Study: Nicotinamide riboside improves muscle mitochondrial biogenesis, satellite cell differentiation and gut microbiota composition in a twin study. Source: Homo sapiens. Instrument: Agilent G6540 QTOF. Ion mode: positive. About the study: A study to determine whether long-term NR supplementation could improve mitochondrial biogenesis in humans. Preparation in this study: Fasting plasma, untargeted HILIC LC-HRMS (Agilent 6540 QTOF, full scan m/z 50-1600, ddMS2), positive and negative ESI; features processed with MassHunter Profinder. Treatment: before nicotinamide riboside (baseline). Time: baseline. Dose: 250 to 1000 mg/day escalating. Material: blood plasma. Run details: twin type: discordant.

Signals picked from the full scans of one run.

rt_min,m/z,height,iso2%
0.70,1536.106,7.0e3,-
0.70,1504.133,7.0e3,-
0.70,1502.128,6.6e3,-
0.70,1557.150,3.0e3,-
0.70,1500.124,2.8e3,-
0.71,732.555,5.7e5,14
0.71,730.539,1.7e5,-
0.71,706.538,6.4e4,11
0.71,1490.116,4.7e4,67
0.71,704.522,3.8e4,-
0.71,195.123,2.7e4,-
0.71,185.128,2.2e4,-
0.71,1488.099,1.7e4,-
0.71,400.342,1.2e4,-
0.71,720.555,1.0e4,-
0.71,1464.098,9.3e3,54
0.71,398.326,6.9e3,-
0.71,1462.084,5.2e3,-
0.71,123.055,4.1e3,-
0.71,729.526,3.9e3,-
0.71,212.149,3.7e3,-
0.71,1486.086,3.1e3,-
0.71,1478.116,2.0e3,-
0.72,370.295,5.1e4,-
0.72,750.543,1.8e4,-
0.72,678.506,1.5e4,13
0.72,372.310,1.5e4,-
0.72,316.212,1.2e4,-
0.72,358.295,1.0e4,-
0.72,122.096,7.4e3,-
0.72,392.280,6.7e3,-
0.72,1508.108,3.8e3,-
0.72,394.295,3.4e3,-
0.72,272.185,2.7e3,-
0.72,1535.128,2.0e3,-
0.73,585.271,5.1e4,8
0.73,368.280,2.4e4,-
0.73,724.527,9.4e3,-
0.73,798.571,8.7e3,-
0.73,1342.834,8.5e3,69
0.73,151.097,6.2e3,-
0.73,795.605,5.7e3,-
0.73,464.387,5.1e3,-
0.73,722.514,3.9e3,-
0.73,800.584,3.9e3,-
0.73,1368.844,3.1e3,-
0.73,650.475,2.8e3,-
0.73,168.123,2.5e3,-
0.73,128.108,2.3e3,-
0.73,826.594,2.2e3,-
0.73,823.569,2.2e3,-
0.73,583.255,2.0e3,-
0.74,184.170,1.3e4,-
0.74,356.280,1.1e4,-
0.74,114.091,7.0e3,-
0.74,726.541,4.0e3,-
0.74,136.112,3.4e3,-
0.74,424.363,2.9e3,-
0.74,142.159,2.8e3,-
0.74,802.594,2.2e3,-
0.75,344.280,4.1e4,4
0.75,764.524,3.0e4,-
0.75,599.390,7.2e3,-
0.75,366.265,7.0e3,-
0.75,1522.090,3.1e3,87
0.75,300.200,2.7e3,-
0.76,342.264,7.0e4,-
0.76,774.571,1.7e4,81
0.76,740.523,8.7e3,-
0.76,738.507,2.4e3,-
0.77,138.128,5.4e3,-
0.77,748.548,3.8e3,-
0.77,358.287,2.1e3,-
0.78,330.264,5.6e3,33
0.78,139.050,2.1e3,-
0.79,340.249,6.1e3,-
0.79,663.454,2.6e3,-
0.80,310.311,4.5e3,-
0.80,716.525,4.2e3,-
0.80,158.154,2.8e3,-
0.82,153.066,6.9e5,1
0.82,316.249,2.2e5,2
0.82,328.248,4.0e4,-
0.83,140.143,1.4e4,-
0.83,146.081,3.6e3,-
0.83,386.289,2.6e3,-
0.84,136.039,4.8e4,-
0.84,338.233,6.5e3,-
0.84,103.955,2.9e3,-
0.86,314.233,7.8e4,-
0.86,174.149,5.0e4,-
0.86,284.171,1.4e4,-
0.86,267.144,6.9e3,-
0.86,198.128,3.2e3,-
0.86,490.353,2.5e3,-
0.87,146.980,4.6e3,-
0.87,190.144,3.9e3,-
0.87,172.134,2.3e3,-
0.87,384.275,2.1e3,-
0.88,144.982,8.2e3,-
0.88,288.290,2.1e3,-
0.89,438.379,4.7e3,-
0.89,601.264,3.6e3,8
0.89,124.112,2.7e3,-
0.89,442.353,2.4e3,-
0.90,184.170,5.9e4,-
0.90,312.217,1.9e4,-
0.90,121.051,6.5e3,-
0.90,125.107,2.6e3,-
0.90,160.097,2.5e3,-
0.91,338.342,1.2e4,-
0.91,336.217,2.7e3,-
0.92,811.669,4.8e4,-
0.92,813.683,2.5e4,16
0.92,805.621,4.9e3,-
0.92,156.138,4.8e3,-
0.92,803.606,2.9e3,-
0.92,452.394,2.7e3,-
0.93,809.652,1.0e4,-
0.93,799.668,6.3e3,25
0.93,922.010,5.9e3,-
0.93,807.633,4.0e3,-
0.93,358.259,4.0e3,-
0.93,797.651,3.4e3,-
0.93,416.337,2.4e3,-
0.94,288.218,1.6e5,2
0.94,785.653,2.4e4,22
0.94,783.635,7.9e3,-
0.94,414.320,2.1e3,-
0.95,310.202,8.0e4,-
0.95,394.353,4.1e3,-
0.95,190.144,3.4e3,-
0.95,781.619,3.0e3,-
0.96,757.622,1.5e4,-
0.96,150.058,1.1e4,-
0.96,276.198,4.2e3,-
0.96,86.060,4.0e3,-
0.96,228.196,3.2e3,-
0.96,172.133,3.1e3,-
0.96,326.197,2.8e3,-
0.97,116.107,4.8e3,-
0.97,339.345,3.6e3,-
0.97,755.606,3.2e3,-
0.97,412.305,2.7e3,-
0.97,668.346,2.4e3,-
0.97,496.421,2.3e3,-
0.98,666.333,7.5e3,-
0.98,202.180,2.6e3,-
0.99,759.632,6.6e3,-
0.99,274.184,5.4e3,-
1.00,729.591,7.7e4,-
1.00,731.605,2.7e4,10
1.00,727.575,1.2e4,-
1.00,388.306,4.9e3,-
1.00,343.295,2.7e3,-
1.01,386.290,6.5e3,-
1.01,717.589,4.8e3,14
1.01,725.558,4.3e3,-
1.02,715.575,3.5e3,-
1.03,703.576,1.9e5,9
1.03,308.186,3.8e3,-
1.04,121.072,5.0e3,-
1.05,286.202,1.4e5,-
1.05,61.039,2.4e4,-
1.05,274.202,2.2e3,-
1.06,701.561,1.8e5,-
1.06,184.074,4.1e3,-
1.06,180.066,3.5e3,-
1.06,699.544,2.4e3,-
1.07,689.560,1.8e4,11
1.07,687.544,2.8e3,-
1.09,675.545,8.0e4,9
1.09,380.337,2.3e3,-
1.10,673.529,3.3e4,-
1.11,360.274,7.3e3,-
1.11,661.528,3.1e3,-
1.12,220.118,5.8e3,-
1.12,142.123,3.9e3,-
1.13,647.512,1.1e4,10
1.13,120.065,3.2e3,-
1.13,358.259,3.1e3,-
1.14,272.185,3.4e3,-
1.15,139.050,9.6e3,-
1.15,645.497,3.5e3,-
1.15,284.185,3.2e3,-
1.15,284.295,3.0e3,-
1.17,260.186,3.5e4,2
1.17,192.159,1.6e4,-
1.17,508.377,2.6e3,-
1.19,568.340,2.0e4,26
1.19,619.481,3.0e3,-
1.19,151.096,2.4e3,-
1.20,506.360,2.5e3,-
1.21,544.340,5.0e4,-
1.21,548.371,3.5e3,-
1.22,546.355,2.8e4,-
1.23,524.371,9.9e4,4
1.24,522.356,1.9e5,-
1.24,480.345,2.8e4,5
1.24,1045.716,2.1e3,-
1.25,542.324,1.2e4,-
1.25,146.980,4.1e3,-
1.25,1043.700,2.4e3,-
1.27,510.356,6.3e3,8
1.27,118.123,4.0e3,-
1.27,103.955,2.9e3,-
1.28,520.341,2.6e5,-
1.29,508.340,2.7e3,-
1.30,332.243,2.1e4,-
1.30,1015.673,1.2e4,-
1.30,534.296,3.4e3,-
1.30,478.330,2.3e3,-
1.30,552.400,2.1e3,-
1.31,496.341,5.8e5,4
1.31,991.673,1.9e4,18
1.31,518.323,1.4e4,-
1.31,572.370,7.4e3,12
1.32,568.340,1.5e5,22
1.32,550.386,9.3e3,-
1.32,1063.672,8.4e3,-
1.32,590.321,2.3e3,27
1.33,494.324,2.9e4,-
1.33,1039.672,5.8e3,-
1.33,1111.673,2.9e3,-
1.33,272.185,2.7e3,-
1.33,566.322,2.4e3,-
1.33,1113.687,2.2e3,-
1.34,544.341,2.7e5,-
1.34,1087.672,3.5e3,-
1.34,1019.702,2.8e3,-
1.35,289.047,1.3e4,-
1.35,1089.688,4.3e3,-
1.35,1091.703,3.9e3,-
1.35,482.325,3.9e3,-
1.36,114.066,2.2e6,-
1.36,227.125,1.2e6,1
1.36,546.356,1.2e5,12
1.36,86.071,1.0e4,-
1.37,524.372,4.8e5,4
1.37,1067.704,1.4e4,-
1.37,291.045,6.3e3,-
1.37,59.060,2.1e3,-
1.38,1045.719,3.2e4,-
1.38,158.154,5.4e3,-
1.38,158.104,4.6e3,-
1.38,526.431,3.8e3,-
1.39,522.357,1.3e6,-
1.39,542.325,8.2e4,-
1.39,1043.705,4.9e4,-
1.39,246.170,2.1e4,1
1.39,1065.689,1.1e4,-
1.39,560.311,3.1e3,-
1.41,1063.672,8.8e3,-
1.41,1031.703,3.3e3,47
1.42,1041.688,6.9e4,-
1.42,510.356,4.9e4,5
1.42,468.309,1.5e4,-
1.42,1061.656,5.4e3,-
1.42,585.271,5.3e3,13
1.42,682.328,2.1e3,-
1.43,1039.674,1.0e5,-
1.43,1029.688,5.5e3,-
1.43,558.295,2.8e3,-
1.43,502.329,2.6e3,-
1.44,520.341,2.0e6,-
1.44,508.341,1.4e4,-
1.44,1037.655,5.8e3,-
1.44,1005.689,3.4e3,22
1.45,1015.674,2.6e5,25
1.45,125.000,3.4e3,-
1.45,1510.999,2.8e3,57
1.46,496.340,4.5e6,4
1.46,991.674,4.4e5,15
1.46,184.073,1.8e4,-
1.46,508.371,1.3e4,-
1.46,478.329,7.3e3,-
1.46,1487.003,4.8e3,34
1.46,1003.689,2.5e3,-
1.47,142.086,3.4e3,-
1.48,518.323,6.7e4,-
1.48,1013.655,1.7e4,-
1.48,534.295,7.4e3,-
1.48,595.257,2.2e3,-
1.49,989.656,3.6e4,-
1.50,494.325,3.3e5,-
1.50,516.305,4.1e3,-
1.50,987.641,3.8e3,-
1.50,977.658,3.1e3,22
1.51,482.325,5.2e4,5
1.51,202.180,1.6e4,-
1.53,482.358,2.9e4,-
1.53,266.140,4.9e3,-
1.54,137.046,3.5e4,-
1.54,286.104,4.2e3,-
1.54,154.061,3.8e3,-
1.54,250.105,2.3e3,-
1.56,482.405,4.3e3,-
1.57,247.145,1.5e5,1
1.57,468.309,1.2e5,4
1.57,188.071,1.1e4,-
1.57,60.080,3.1e3,-
1.58,490.290,4.4e3,-
1.59,244.155,3.2e3,-
1.64,76.076,1.7e4,-
1.64,151.144,1.4e4,-
1.64,166.072,1.0e4,-
1.65,258.109,3.4e3,-
1.65,112.050,2.1e3,-
1.68,304.212,2.4e4,-
1.70,143.118,2.5e3,-
1.71,232.155,5.8e4,1
1.71,181.053,4.5e3,-
1.73,526.293,6.5e3,-
1.74,243.185,2.5e3,-
1.76,502.293,4.5e3,-
1.78,177.102,1.1e4,-
1.78,160.076,9.2e3,-
1.80,438.298,2.0e3,-
1.83,480.308,2.2e3,-
1.86,312.132,4.1e3,-
1.87,145.134,2.7e3,-
1.88,478.292,4.2e3,-
1.89,271.093,8.2e3,-
1.89,338.342,6.5e3,7
1.89,570.458,2.8e3,-
1.89,243.134,2.3e3,-
1.90,199.083,3.7e3,-
1.91,143.154,2.0e3,-
1.93,240.102,7.1e3,-
1.96,192.105,2.6e3,-
1.96,408.368,2.4e3,-
1.98,526.293,3.8e4,12
1.98,548.275,8.4e3,11
1.99,663.454,2.2e3,-
2.01,228.196,3.2e3,-
2.02,502.293,2.4e4,-
2.02,352.166,3.4e3,-
2.03,524.276,7.1e3,-
2.04,103.955,3.0e3,-
2.06,512.335,1.2e4,7
2.06,504.307,5.7e3,6
2.07,482.324,5.6e3,-
2.09,265.119,2.9e4,3
2.09,480.309,1.2e4,-
2.09,303.075,2.1e3,-
2.10,287.101,1.1e4,-
2.10,309.156,5.6e3,-
2.16,478.293,2.6e4,-
2.16,500.274,7.3e3,-
2.16,298.115,2.1e3,-
2.20,245.186,2.4e3,-
2.21,454.293,8.2e3,7
2.22,476.275,3.9e3,-
2.23,130.061,5.0e3,-
2.24,160.133,1.3e5,1
2.25,218.139,5.7e4,2
2.35,144.982,8.4e3,-
2.40,137.071,2.5e5,-
2.47,146.980,4.6e3,-
2.57,276.184,3.0e3,-
2.59,64.016,3.0e3,-
2.61,350.326,2.4e3,-
2.61,190.050,2.1e3,-
2.69,310.311,4.1e3,-
2.73,121.051,8.6e3,-
2.74,194.118,2.0e3,-
2.84,627.535,3.4e3,14
2.88,468.390,2.4e3,-
2.89,118.086,4.9e3,-
3.03,308.294,2.1e3,-
3.13,84.911,4.5e3,-
3.22,204.124,8.3e5,1
3.22,145.049,2.9e3,-
3.22,85.028,2.5e3,-
3.28,242.079,4.3e3,-
3.29,544.729,3.3e3,-
3.29,626.691,3.1e3,-
3.29,1046.497,2.6e3,103
3.29,628.690,2.2e3,-
3.30,710.652,3.4e3,-
3.30,878.574,3.1e3,86
3.30,794.614,2.7e3,-
3.31,542.730,6.1e3,-
3.31,1132.457,2.6e3,-
3.31,962.535,2.6e3,107
3.31,796.612,2.5e3,-
3.31,1130.458,2.0e3,-
3.33,459.307,2.4e3,15
3.33,415.281,2.2e3,-
3.34,122.924,4.9e4,15
3.34,290.847,1.8e4,31
3.34,206.886,1.6e4,-
3.34,208.884,3.8e3,-
3.34,374.808,2.6e3,-
3.34,460.768,2.2e3,-
3.35,79.990,4.4e4,-
3.35,458.769,5.4e3,-
3.35,1216.417,2.7e3,-
3.35,712.651,2.3e3,-
3.36,81.988,4.3e3,-
